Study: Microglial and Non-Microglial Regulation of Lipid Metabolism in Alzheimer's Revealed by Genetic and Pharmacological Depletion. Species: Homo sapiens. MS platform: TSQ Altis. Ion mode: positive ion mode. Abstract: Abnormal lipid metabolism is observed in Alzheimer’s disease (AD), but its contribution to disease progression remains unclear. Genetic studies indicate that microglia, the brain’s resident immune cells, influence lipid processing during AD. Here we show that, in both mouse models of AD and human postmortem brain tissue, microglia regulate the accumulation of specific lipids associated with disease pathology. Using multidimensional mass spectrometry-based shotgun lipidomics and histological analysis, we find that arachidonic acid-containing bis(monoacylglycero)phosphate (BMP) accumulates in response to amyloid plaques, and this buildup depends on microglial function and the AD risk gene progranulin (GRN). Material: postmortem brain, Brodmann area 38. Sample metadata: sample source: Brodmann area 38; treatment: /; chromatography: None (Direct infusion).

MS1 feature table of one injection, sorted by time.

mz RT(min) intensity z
656.1 0.83 2.7e5 -
954.7 0.83 2.6e5 -
693.6 0.85 4.8e5 -
701.3 0.85 3.6e5 -
909.2 0.85 3.5e5 -
605.5 0.85 3.4e5 -
691.1 0.85 3.3e5 -
718.3 0.85 3.1e5 -
597.2 0.85 3.0e5 -
844.1 0.85 3.0e5 -
673.8 0.85 2.9e5 -
676.1 0.85 2.9e5 -
605.2 0.87 4.5e5 -
830.1 0.87 3.7e5 -
705.0 0.87 3.1e5 -
864.5 0.87 3.0e5 -
863.6 0.87 3.0e5 -
647.1 0.87 2.7e5 -
553.3 0.87 2.7e5 -
751.5 0.89 4.5e5 -
913.8 0.89 4.5e5 -
677.6 0.89 4.3e5 -
743.6 0.89 4.0e5 -
647.3 0.89 3.5e5 -
630.0 0.89 3.4e5 -
870.4 0.89 3.0e5 -
661.3 0.89 3.0e5 -
942.9 0.89 2.9e5 -
516.3 0.90 1.0e6 -
648.6 0.90 3.2e5 -
630.5 0.90 3.1e5 -
621.4 0.90 3.1e5 -
655.4 0.90 3.0e5 -
991.3 0.90 2.8e5 -
571.3 0.90 2.8e5 -
641.7 0.90 2.6e5 -
634.1 0.92 4.3e5 -
583.3 0.92 3.1e5 -
568.3 0.92 3.0e5 -
615.1 0.92 2.9e5 -
598.3 0.92 2.8e5 -
717.8 0.92 2.7e5 -
611.3 0.92 2.7e5 -
589.2 0.92 2.6e5 -
594.7 0.92 2.6e5 -
653.4 0.94 4.4e5 -
730.5 0.94 4.3e5 -
747.8 0.94 3.8e5 -
883.4 0.94 3.4e5 -
596.3 0.94 3.2e5 -
666.6 0.94 3.2e5 -
704.7 0.94 3.0e5 -
642.5 0.94 2.9e5 -
590.3 0.94 2.8e5 -
834.3 0.95 3.8e5 -
626.5 0.95 3.6e5 -
591.2 0.95 3.1e5 -
582.0 0.95 3.0e5 -
557.3 0.95 2.7e5 -
635.6 0.97 5.3e5 -
636.3 0.97 3.8e5 -
648.1 0.97 2.8e5 -
601.6 0.97 2.7e5 -
838.6 0.99 4.3e5 -
508.2 0.99 3.9e5 -
670.5 0.99 3.4e5 -
714.3 0.99 3.1e5 -
671.4 0.99 3.1e5 -
676.8 0.99 2.8e5 -
687.6 0.99 2.8e5 -
903.6 0.99 2.7e5 -
994.0 0.99 2.6e5 -
513.3 0.99 2.6e5 -
710.6 1.00 6.8e5 -
604.7 1.00 3.7e5 -
823.6 1.00 3.3e5 -
928.2 1.00 2.6e5 -
807.2 5.02 3.3e5 -
609.7 5.02 2.9e5 -
639.3 5.02 2.9e5 -
860.1 5.02 2.7e5 -
714.1 5.05 3.3e5 -
665.0 5.05 3.2e5 -
732.9 5.06 3.1e5 -
703.7 5.06 2.8e5 -
718.2 5.06 2.6e5 -
753.3 5.09 4.2e5 -
853.2 5.09 3.5e5 -
748.8 5.10 3.2e5 -
674.4 5.12 4.6e5 -
630.6 5.12 3.0e5 -
670.3 5.12 3.0e5 -
603.5 5.12 2.9e5 -
699.9 5.12 2.9e5 -
614.3 5.12 2.8e5 -
936.4 5.12 2.6e5 -
778.1 5.13 4.4e5 -
674.9 5.13 3.8e5 -
697.5 5.13 3.5e5 -
660.1 5.13 3.0e5 -
